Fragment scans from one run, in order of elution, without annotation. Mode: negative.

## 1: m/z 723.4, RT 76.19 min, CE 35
Abundant at m/z 678.3.
Less abundant at m/z 677.5.
Low abundance at m/z 397.3	398.2	660.9	706.5.

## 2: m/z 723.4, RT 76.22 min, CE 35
Abundant at m/z 677.2.
Less abundant at m/z 397.1.

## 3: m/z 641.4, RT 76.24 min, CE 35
Abundant at m/z 624.3.
Low abundance at m/z 211.1	388.4.

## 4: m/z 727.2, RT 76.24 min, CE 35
Abundant at m/z 501.2	551.2	552.3.
Less abundant at m/z 340.9	502.2	519.2	533.2	681.3	684.1.
Low abundance at m/z 256.0	309.3	351.0	353.1	355.2	368.9	371.2	395.4	396.3	409.2	489.1	504.4	515.3	534.1	537.4	682.5	697.1	709.4	710.3.

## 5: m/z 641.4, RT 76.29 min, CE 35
Abundant at m/z 624.5.
Low abundance at m/z 211.2	388.3	598.3	623.9.

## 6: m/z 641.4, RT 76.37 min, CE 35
Abundant at m/z 623.3.
Low abundance at m/z 211.2	447.2.

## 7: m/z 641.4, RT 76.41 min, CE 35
Abundant at m/z 623.3.
Low abundance at m/z 211.2	387.3	447.2.

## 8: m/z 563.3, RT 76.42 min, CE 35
Abundant at m/z 503.2.
Low abundance at m/z 269.1	431.3.

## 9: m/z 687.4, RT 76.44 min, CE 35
Abundant at m/z 623.3	641.2.
Less abundant at m/z 281.3.
Low abundance at m/z 255.2	279.6	283.2	367.2	374.5	418.2	443.1	507.6	522.3	553.5	559.4	581.2	595.3	597.3	640.5	643.2	665.0	667.1	669.8	672.2.

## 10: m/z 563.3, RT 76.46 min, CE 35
Abundant at m/z 503.2.
Low abundance at m/z 269.1.

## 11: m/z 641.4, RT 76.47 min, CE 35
Abundant at m/z 623.3.
Low abundance at m/z 211.1	387.3.

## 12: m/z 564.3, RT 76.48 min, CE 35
Abundant at m/z 503.3	504.3.
Low abundance at m/z 269.1	270.1.

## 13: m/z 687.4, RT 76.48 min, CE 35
Abundant at m/z 623.5	641.2.
Low abundance at m/z 255.1	337.6	387.4	453.2	479.7	483.6	537.1	559.0	591.2	607.0	613.7	622.9	625.1	643.0	655.4	667.1	669.6	678.0.

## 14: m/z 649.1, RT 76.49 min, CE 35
Abundant at m/z 605.2.
Low abundance at m/z 556.7	575.3	589.3	599.2	602.5	631.4.

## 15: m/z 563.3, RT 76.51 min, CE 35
Abundant at m/z 503.3.
Low abundance at m/z 269.1.

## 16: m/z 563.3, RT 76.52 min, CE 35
Abundant at m/z 503.4.
Less abundant at m/z 504.4.
Low abundance at m/z 269.1.

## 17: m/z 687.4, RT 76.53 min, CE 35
Abundant at m/z 623.4	641.0.
Low abundance at m/z 280.2	281.1	337.4	387.3	433.0	595.4	643.0	649.3	669.2	687.2.

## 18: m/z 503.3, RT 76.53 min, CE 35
Abundant at m/z 277.2.
Low abundance at m/z 225.1.

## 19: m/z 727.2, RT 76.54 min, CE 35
Abundant at m/z 501.3	551.2.
Less abundant at m/z 295.2	369.0	371.2	395.3	417.3	442.3	503.4	519.2	537.3	680.3	681.2	683.4	708.4.
Low abundance at m/z 283.2	341.4	352.9	368.3	445.2	533.2	547.2	603.6	624.9	643.2	663.4	709.3	722.1.

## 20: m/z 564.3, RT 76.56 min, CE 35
Abundant at m/z 503.2.
Less abundant at m/z 504.3.
Low abundance at m/z 269.1.

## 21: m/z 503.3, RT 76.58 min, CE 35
Abundant at m/z 277.2.
Low abundance at m/z 225.1.

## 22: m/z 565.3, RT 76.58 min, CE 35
Abundant at m/z 505.3.
Less abundant at m/z 504.3.
Low abundance at m/z 503.3.

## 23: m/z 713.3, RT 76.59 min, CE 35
Abundant at m/z 505.4	537.3.
Less abundant at m/z 369.2	519.2.
Low abundance at m/z 296.3	311.3	397.2	504.6	506.4	523.3	538.2	551.3	667.2	669.2	693.1	698.2.

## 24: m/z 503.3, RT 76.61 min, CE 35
Abundant at m/z 277.2.

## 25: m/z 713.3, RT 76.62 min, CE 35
Abundant at m/z 505.2	537.3.
Less abundant at m/z 369.3	519.3.
Low abundance at m/z 296.9	311.3	383.3	523.3	667.1	698.3.

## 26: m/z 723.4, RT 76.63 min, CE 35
Abundant at m/z 677.1.
Low abundance at m/z 255.2	256.5	291.2	677.9	679.0	682.8	687.9	704.4.

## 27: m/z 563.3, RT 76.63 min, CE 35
Abundant at m/z 505.3.
Less abundant at m/z 504.3.
Low abundance at m/z 503.3.

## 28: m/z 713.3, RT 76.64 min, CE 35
Abundant at m/z 505.2	537.3	538.4.
Less abundant at m/z 369.2	506.3	519.4.
Low abundance at m/z 207.3	311.2	343.2	370.3	383.3	384.2	520.4	523.2	524.3	551.1	698.3	699.3.

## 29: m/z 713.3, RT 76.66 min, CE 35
Abundant at m/z 505.2	537.2.
Less abundant at m/z 369.1	519.2.
Low abundance at m/z 311.3	383.3	523.1	538.4	551.4	697.8	698.4.

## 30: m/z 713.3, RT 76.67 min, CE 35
Abundant at m/z 505.2	537.3.
Less abundant at m/z 369.3	506.2	519.3	538.3.
Low abundance at m/z 311.2	370.3	383.2	520.3	523.4	524.3	551.3	698.3	699.1.

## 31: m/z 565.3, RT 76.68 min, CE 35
Abundant at m/z 505.3.
Less abundant at m/z 503.4	504.4.

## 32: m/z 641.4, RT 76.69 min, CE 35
Abundant at m/z 624.3.
Low abundance at m/z 211.2	388.3	596.2	598.3	623.7.

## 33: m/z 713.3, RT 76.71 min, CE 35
Abundant at m/z 505.2	537.3.
Less abundant at m/z 369.2	506.3	519.3	538.3.
Low abundance at m/z 297.3	311.3	383.3	520.3	523.3	524.2	551.3	698.2	699.3.

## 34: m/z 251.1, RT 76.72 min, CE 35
Abundant at m/z 251.2.
Low abundance at m/z 97.0	149.0	155.0	165.0	178.4	181.1	191.1	193.0	205.2	206.1	207.1	208.2	209.2	221.6	222.4	223.1	232.6	233.3	234.2.

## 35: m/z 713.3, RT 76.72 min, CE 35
Abundant at m/z 506.2	538.2	539.3.
Less abundant at m/z 505.2	507.3	520.2	521.3	524.3	537.3	699.1.
Low abundance at m/z 297.2	298.5	311.2	312.2	337.2	344.0	367.1	369.1	370.3	383.4	384.4	519.3	643.1	668.8	697.3	700.3	701.2.

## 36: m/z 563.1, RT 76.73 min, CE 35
Abundant at m/z 503.2.
Low abundance at m/z 269.1.

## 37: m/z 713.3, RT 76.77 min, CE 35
Abundant at m/z 506.3	538.3	539.3.
Less abundant at m/z 369.3	505.3	507.4	520.3	537.5.
Low abundance at m/z 207.2	311.4	312.3	343.2	344.2	370.3	371.3	461.2	490.4	519.3	521.2	523.3	525.3	553.4	668.8	682.6	685.3	699.3	700.2.

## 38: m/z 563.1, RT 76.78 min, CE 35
Abundant at m/z 503.3.
Low abundance at m/z 269.1.

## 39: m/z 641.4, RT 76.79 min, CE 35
Abundant at m/z 624.4.
Low abundance at m/z 211.0	212.3	388.4	394.4	406.5	430.6	448.3	463.5	503.3	552.3	612.1.

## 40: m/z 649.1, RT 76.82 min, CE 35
Abundant at m/z 605.2.
Low abundance at m/z 544.6	563.3	595.6	603.4	630.5	631.1.

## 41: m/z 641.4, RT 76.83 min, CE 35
Abundant at m/z 623.3.
Low abundance at m/z 211.2	387.4	447.1	597.4.

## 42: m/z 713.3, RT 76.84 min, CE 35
Abundant at m/z 506.3	507.2	538.3	539.4.
Less abundant at m/z 369.2	370.3	505.3	520.2	537.3.
Low abundance at m/z 230.3	311.2	343.1	354.5	457.5	519.2	521.2	524.2	525.3	552.4	624.8	649.0	668.9	679.3	683.0	699.4	700.3	706.2	713.6.

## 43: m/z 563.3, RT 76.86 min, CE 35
Abundant at m/z 503.3.
Less abundant at m/z 269.2.
Low abundance at m/z 431.2.

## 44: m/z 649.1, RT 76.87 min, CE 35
Abundant at m/z 605.2.
Low abundance at m/z 242.8	269.3	626.4	630.8.

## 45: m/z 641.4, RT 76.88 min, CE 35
Abundant at m/z 623.4.
Low abundance at m/z 211.1	387.3	595.3	597.3.

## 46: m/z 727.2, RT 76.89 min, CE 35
Abundant at m/z 501.3	551.1.
Less abundant at m/z 515.2	519.2	683.2.
Low abundance at m/z 266.3	323.1	325.2	336.7	338.1	341.2	351.1	353.3	368.2	395.3	457.2	489.2	509.2	537.6	556.2	585.4	638.8	663.1	667.4	681.7	695.6	703.9	709.3.

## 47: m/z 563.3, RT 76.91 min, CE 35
Abundant at m/z 503.3.
Less abundant at m/z 269.1.
Low abundance at m/z 431.2	502.7.

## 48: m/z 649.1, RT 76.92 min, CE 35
Abundant at m/z 605.2.
Low abundance at m/z 517.5	606.6	613.9.

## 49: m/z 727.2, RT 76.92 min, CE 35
Abundant at m/z 501.4	551.3.
Less abundant at m/z 395.3	457.1	515.2	519.1	533.1	537.3	663.1	667.2	681.4	683.2	709.1.
Low abundance at m/z 255.3	297.4	341.2	351.3	353.2	368.1	417.2	427.3	457.7	461.4	503.2	530.4	547.3	568.8	643.2.

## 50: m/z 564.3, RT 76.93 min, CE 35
Abundant at m/z 504.4.
Less abundant at m/z 269.1	270.1	503.2.
Low abundance at m/z 432.2.

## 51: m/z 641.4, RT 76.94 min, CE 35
Abundant at m/z 623.4.
Low abundance at m/z 387.4	597.2.

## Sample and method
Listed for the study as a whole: Petroselinum crispum, blank sample
MS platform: LTQ-FT (Thermo Fisher Scientific)
Run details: organism: Petroselinum crispum; tissue: shoot; cultivar: Paramount; treatment: greenhouse grown, 15N labeled
Data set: LC-MS analysis of parsley
Repository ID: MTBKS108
